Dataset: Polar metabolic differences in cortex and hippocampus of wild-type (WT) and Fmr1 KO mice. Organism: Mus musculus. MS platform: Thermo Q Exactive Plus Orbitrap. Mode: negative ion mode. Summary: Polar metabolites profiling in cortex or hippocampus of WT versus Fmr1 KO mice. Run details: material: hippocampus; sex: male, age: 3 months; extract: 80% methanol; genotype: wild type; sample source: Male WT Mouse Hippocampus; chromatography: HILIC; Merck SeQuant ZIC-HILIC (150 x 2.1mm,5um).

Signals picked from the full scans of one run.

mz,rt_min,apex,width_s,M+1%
154.086,10.13,6.5e4,8,-
540.994,10.13,6.4e4,11,-
384.996,10.13,6.1e4,16,-
373.035,10.13,3.1e5,9,13
461.027,10.13,2.2e5,16,-
354.984,10.13,1.8e5,17,-
308.978,10.13,1.2e5,16,-
453.020,10.13,1.0e5,14,-
653.050,10.13,8.3e4,28,-
685.006,10.13,6.8e4,12,-
345.040,10.13,5.6e4,13,-
742.069,10.15,3.7e5,23,28
155.045,10.15,1.5e5,26,-
533.103,10.15,1.2e5,14,-
615.260,10.15,1.2e5,27,-
290.949,10.15,8.8e4,6,-
221.012,10.15,7.4e4,13,-
141.091,10.15,7.2e4,16,-
213.078,10.15,7.0e4,11,-
443.016,10.16,4.7e5,25,-
394.067,10.16,3.2e5,13,-
460.028,10.16,2.7e5,22,-
262.963,10.16,1.8e5,16,-
372.039,10.16,1.1e5,13,-
522.042,10.16,9.2e4,21,-
425.006,10.16,8.9e4,18,-
306.091,10.16,8.5e4,26,-
136.032,10.18,6.3e5,17,-
536.069,10.18,4.3e5,17,-
314.019,10.18,2.9e5,14,-
629.275,10.18,1.3e5,24,-
111.019,10.18,1.2e5,26,-
377.013,10.18,8.4e4,20,-
397.068,10.18,5.8e4,10,-
107.024,10.18,5.7e4,13,-
235.170,10.18,5.4e4,7,-
665.215,10.18,5.4e4,23,-
620.021,10.18,1.7e5,21,-
576.090,10.18,1.1e5,13,-
289.115,10.20,1.7e5,17,-
481.050,10.20,1.4e5,18,-
306.908,10.20,1.4e5,36,-
467.044,10.20,7.2e4,13,-
242.034,10.20,6.9e4,11,-
423.022,10.21,1.6e5,10,-
511.105,10.21,6.2e4,20,-
152.985,10.22,6.2e5,16,-
132.056,10.22,3.7e5,10,-
109.039,10.22,3.5e5,16,-
91.029,10.22,1.9e5,14,-
83.024,10.22,1.9e5,14,-
152.001,10.22,1.9e5,17,-
120.055,10.22,1.7e5,10,-
157.051,10.22,1.7e5,7,-
118.040,10.22,1.7e5,7,-
134.035,10.22,1.7e5,14,-
171.067,10.22,1.6e5,6,-
163.061,10.22,1.5e5,9,-
148.051,10.22,1.4e5,14,-
444.091,10.22,1.3e5,18,-
136.050,10.22,1.1e5,14,-
179.988,10.22,1.1e5,76,-
150.066,10.22,1.1e5,14,-
124.050,10.22,1.0e5,7,-
108.019,10.22,7.4e4,9,-
95.024,10.22,7.1e4,7,-
96.971,10.22,6.9e4,6,-
82.040,10.22,6.7e4,10,-
400.993,10.23,4.7e5,10,14
309.506,10.23,1.5e5,23,-
601.244,10.23,8.2e4,10,-
378.964,10.23,7.2e4,11,-
494.128,10.23,6.7e4,17,-
182.045,10.25,1.3e5,27,-
399.997,10.25,1.2e5,12,-
123.055,10.25,9.7e4,14,-
96.976,10.25,8.4e4,10,-
440.028,10.25,7.8e4,20,-
426.084,10.25,6.7e4,17,-
203.103,10.25,6.7e4,10,-
88.003,10.25,5.8e4,14,-
114.018,10.25,5.7e4,14,-
928.106,10.25,5.4e4,13,-
482.010,10.25,9.1e4,16,-
259.094,10.25,7.8e4,21,-
537.072,10.25,7.8e4,17,-
643.291,10.25,7.2e4,21,-
725.110,10.27,4.2e5,14,24
182.996,10.27,3.6e5,21,-
384.033,10.27,1.8e5,20,-
667.145,10.27,1.5e5,14,-
150.041,10.27,1.0e5,17,-
569.238,10.27,7.8e4,24,-
127.050,10.27,7.2e4,13,-
492.084,10.27,6.9e4,22,-
119.034,10.27,5.3e4,6,-
154.974,10.27,5.1e4,17,-
282.084,10.28,3.6e5,17,-
501.087,10.28,5.7e4,17,-
80.964,10.30,1.1e5,95,-
394.011,10.30,1.1e5,14,-
536.586,10.30,1.0e5,17,-
242.063,10.30,7.9e4,16,-
365.058,10.30,6.6e4,14,-
666.142,10.30,5.6e5,15,-
380.015,10.32,3.0e5,26,16
126.030,10.32,1.5e5,48,-
244.046,10.32,1.5e5,21,-
95.024,10.32,5.8e4,7,-
303.028,10.32,5.1e4,15,-
622.081,10.32,2.7e5,15,21
489.039,10.32,7.3e4,23,-
285.052,10.32,5.4e4,9,-
607.175,10.34,5.6e5,20,31
425.081,10.34,3.9e5,19,-
200.056,10.34,3.1e5,17,-
195.991,10.34,3.1e5,20,-
105.018,10.34,1.8e5,37,-
356.722,10.34,1.5e5,19,-
381.985,10.34,7.1e4,14,-
124.039,10.34,5.3e4,16,-
427.076,10.34,5.1e4,11,-
548.044,10.35,3.5e5,14,16
459.066,10.35,8.5e4,21,-
88.039,10.37,5.8e5,111,-
564.117,10.37,2.5e5,26,-
156.066,10.37,1.2e5,23,-
121.518,10.37,1.1e5,20,-
130.533,10.37,1.0e5,19,-
489.114,10.37,7.8e4,17,-
96.976,10.37,7.8e4,23,-
745.087,10.37,5.7e4,17,-
213.007,10.37,5.4e4,20,-
286.070,10.37,1.4e5,29,-
108.037,10.39,1.8e5,14,-
241.083,10.39,1.5e5,27,-
129.042,10.39,1.1e5,16,-
156.029,10.39,8.2e4,40,-
500.083,10.40,2.2e5,16,-
357.054,10.40,6.1e4,9,-
564.064,10.40,5.2e4,14,-
491.081,10.41,5.6e5,21,-
356.387,10.41,3.2e5,21,-
536.086,10.41,2.2e5,18,-
325.065,10.41,1.8e5,18,-
184.976,10.41,9.9e4,14,-
206.967,10.41,5.7e4,13,-
110.999,10.41,5.2e4,11,-
394.924,10.42,1.2e5,15,-
513.022,10.42,1.2e5,15,-
130.086,10.44,5.0e5,6,-
184.994,10.44,9.4e4,10,-
318.094,10.44,7.6e4,22,-
423.042,10.44,5.3e4,21,-
125.023,10.46,6.3e5,17,-
445.015,10.46,6.2e5,26,-
744.085,10.46,2.1e5,26,-
371.982,10.46,1.7e5,21,36
201.113,10.46,5.8e4,84,-
138.019,10.46,5.3e4,49,-
113.060,10.46,5.0e4,68,-
371.538,10.47,2.7e5,26,-
402.011,10.47,2.6e5,19,10
261.007,10.47,1.1e5,22,-
545.103,10.49,3.7e5,13,19
136.050,10.51,9.2e4,12,-
89.020,10.51,5.6e4,27,-
395.023,10.51,5.6e4,12,-
288.959,10.51,5.2e4,19,-
76.969,10.53,6.3e5,10,-
115.075,10.53,3.3e5,6,-
150.066,10.53,6.1e4,12,-
201.135,10.53,5.0e4,20,-
475.061,10.54,3.1e5,12,17
243.062,10.54,1.2e5,16,10
501.042,10.54,1.2e5,13,19
402.080,10.54,9.2e4,12,-
666.072,10.54,7.2e4,23,-
446.019,10.54,7.0e4,18,-
236.902,10.56,6.8e4,35,-
549.098,10.56,6.7e4,11,23
352.968,10.58,4.7e5,17,6
332.031,10.58,1.9e5,23,-
105.045,10.58,7.1e4,12,-
216.928,10.58,6.8e4,13,-
378.981,10.59,5.2e4,16,-
665.069,10.61,3.4e5,23,-
83.024,10.61,1.8e5,12,-
121.051,10.61,1.3e5,6,-
122.035,10.61,1.2e5,12,-
120.055,10.61,1.1e5,13,-
134.035,10.61,9.6e4,12,-
118.040,10.61,9.5e4,13,-
175.062,10.61,7.1e4,9,-
107.043,10.61,6.9e4,4,-
189.077,10.61,6.7e4,9,-
123.055,10.61,6.7e4,6,-
124.050,10.61,6.4e4,14,-
81.044,10.61,6.0e4,29,-
162.066,10.61,6.0e4,7,-
